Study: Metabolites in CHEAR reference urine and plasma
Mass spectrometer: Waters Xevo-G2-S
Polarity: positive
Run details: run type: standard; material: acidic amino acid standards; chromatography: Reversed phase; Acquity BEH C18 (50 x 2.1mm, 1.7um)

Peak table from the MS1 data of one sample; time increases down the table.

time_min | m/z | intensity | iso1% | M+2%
4.31 | 157.086 | 6.9e2 | - | -
4.31 | 118.094 | 5.1e2 | - | -
4.31 | 272.042 | 4.3e2 | - | -
4.31 | 381.070 | 2.8e2 | - | -
4.33 | 413.097 | 3.7e2 | - | -
4.33 | 601.027 | 3.5e2 | - | -
4.33 | 271.044 | 3.4e2 | - | -
4.33 | 479.060 | 2.8e2 | - | -
4.35 | 172.106 | 7.6e2 | - | -
4.35 | 381.047 | 7.0e2 | - | -
4.35 | 547.097 | 6.1e2 | - | -
4.35 | 502.115 | 4.5e2 | - | -
4.35 | 276.041 | 3.7e2 | - | -
4.35 | 776.154 | 1.6e2 | - | -
4.37 | 186.959 | 1.1e3 | - | -
4.37 | 569.075 | 8.1e2 | - | -
4.37 | 137.980 | 5.6e2 | - | -
4.37 | 327.973 | 5.2e2 | - | -
4.37 | 130.967 | 3.5e2 | - | -
4.38 | 275.046 | 9.8e2 | - | -
4.38 | 291.024 | 7.4e2 | - | -
4.38 | 236.070 | 4.3e2 | - | -
4.42 | 211.122 | 1.0e3 | - | -
4.42 | 272.028 | 5.1e2 | - | -
4.42 | 168.087 | 4.3e2 | - | -
4.44 | 382.130 | 1.0e3 | - | -
4.44 | 168.078 | 6.0e2 | - | -
4.44 | 369.103 | 5.7e2 | - | -
4.44 | 104.107 | 5.7e2 | - | -
4.44 | 195.546 | 4.2e2 | - | -
4.44 | 390.071 | 3.6e2 | - | -
4.44 | 547.106 | 3.0e2 | - | -
4.44 | 503.118 | 2.7e2 | - | -
4.44 | 97.989 | 2.4e2 | - | -
4.45 | 154.071 | 8.8e2 | - | -
4.45 | 160.089 | 6.2e2 | - | -
4.45 | 115.055 | 4.5e2 | - | -
4.45 | 541.083 | 3.4e2 | - | -
4.45 | 411.060 | 3.3e2 | - | -
4.45 | 184.986 | 3.3e2 | - | -
